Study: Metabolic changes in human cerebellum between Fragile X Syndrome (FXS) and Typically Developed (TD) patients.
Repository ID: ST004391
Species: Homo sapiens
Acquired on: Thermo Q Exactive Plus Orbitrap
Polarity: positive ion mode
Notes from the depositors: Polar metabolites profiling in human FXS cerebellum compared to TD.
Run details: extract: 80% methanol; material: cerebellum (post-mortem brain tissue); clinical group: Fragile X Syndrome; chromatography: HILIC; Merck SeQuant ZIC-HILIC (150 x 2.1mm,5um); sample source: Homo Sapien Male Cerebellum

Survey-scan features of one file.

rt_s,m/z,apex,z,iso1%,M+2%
468,279.048,9.7e4,-,-,-
468,348.069,7.8e4,-,-,-
468,354.077,5.3e4,-,-,-
468,313.091,3.6e4,-,-,-
468,216.098,3.6e4,-,-,-
468,159.076,3.3e4,-,-,-
468,158.118,3.1e4,-,-,-
468,388.230,3.0e4,-,-,-
468,286.149,2.5e4,-,-,-
468,107.049,2.4e4,-,-,-
469,332.095,2.8e5,1,15,-
469,292.102,2.4e5,-,-,-
469,90.055,2.3e5,-,-,-
469,355.171,1.4e5,-,-,-
469,483.292,6.9e4,-,-,-
469,445.165,4.4e4,-,-,-
469,208.133,2.8e4,-,-,-
469,474.161,2.5e4,-,-,-
471,193.082,2.2e5,-,-,-
471,203.139,1.8e5,-,-,-
471,164.029,1.4e5,-,-,-
471,216.008,1.1e5,-,-,-
471,310.176,1.0e5,-,-,-
471,141.983,8.8e4,-,-,-
471,142.134,6.2e4,-,-,-
472,290.134,2.5e5,-,-,-
472,139.988,2.5e5,-,-,-
472,110.072,2.1e5,-,-,-
472,119.086,1.6e5,-,-,-
479,102.128,2.4e5,-,-,-
481,72.056,2.4e5,-,-,-
486,129.102,2.8e5,-,-,-
492,198.007,2.4e5,-,-,-
492,340.153,2.3e5,-,-,-
492,130.062,2.1e5,-,-,-
492,349.064,1.8e5,-,-,-
492,217.129,1.6e5,-,-,-
492,98.097,8.9e4,-,-,-
494,147.057,2.2e5,-,-,-
494,343.208,2.0e5,-,-,-
494,130.033,1.6e5,-,-,-
494,147.092,1.6e5,-,-,-
494,198.017,1.5e5,-,-,-
495,147.095,2.5e5,-,-,-
495,246.018,1.8e5,-,-,-
495,147.060,1.7e5,-,-,-
495,152.032,1.5e5,-,-,-
495,130.065,1.4e5,-,-,-
495,130.036,1.2e5,-,-,-
495,204.098,1.0e5,-,-,-
496,330.006,1.2e5,-,-,-
496,345.212,8.7e4,-,-,-
498,358.164,2.8e5,-,-,-
498,328.010,2.2e5,-,-,-
498,108.012,2.2e5,-,-,-
498,143.049,1.5e5,-,-,-
498,647.134,1.3e5,-,-,-
498,112.040,1.1e5,-,-,-
498,544.102,9.8e4,-,-,-
498,367.149,9.3e4,-,-,-
498,772.148,7.1e4,-,-,-
498,205.086,6.6e4,-,-,-
498,571.307,4.8e4,-,-,-
498,398.264,4.6e4,-,-,-
498,278.125,4.3e4,-,-,-
499,293.145,2.7e5,-,-,-
499,541.298,2.4e5,1,31,-
499,773.076,1.8e5,-,-,-
499,523.047,1.5e5,-,-,-
499,233.642,1.0e5,-,-,-
499,286.150,9.4e4,-,-,-
499,247.103,6.9e4,-,-,-
499,127.020,6.5e4,-,-,-
499,202.028,5.7e4,-,-,-
499,129.055,5.6e4,-,-,-
499,215.094,5.0e4,-,-,-
501,271.152,2.8e5,-,-,-
501,289.187,2.3e5,-,-,-
501,170.092,2.1e5,-,-,-
501,146.165,2.1e5,-,-,-
501,220.081,1.8e5,-,-,-
501,147.018,1.5e5,-,-,-
501,311.123,1.4e5,-,-,-
501,332.561,1.4e5,-,-,-
501,342.166,1.4e5,-,-,-
501,127.021,1.3e5,-,-,-
501,130.001,1.2e5,-,-,-
501,316.161,1.0e5,-,-,-
501,135.080,8.3e4,-,-,-
501,147.056,8.0e4,-,-,-
501,374.214,7.8e4,-,-,-
501,212.105,6.7e4,-,-,-
501,133.134,6.4e4,-,-,-
501,539.021,6.2e4,-,-,-
501,132.981,5.9e4,-,-,-
501,265.990,4.2e4,-,-,-
501,129.139,3.8e4,-,-,-
501,98.072,3.6e4,-,-,-
501,134.118,3.4e4,-,-,-
502,89.108,1.5e5,-,-,-
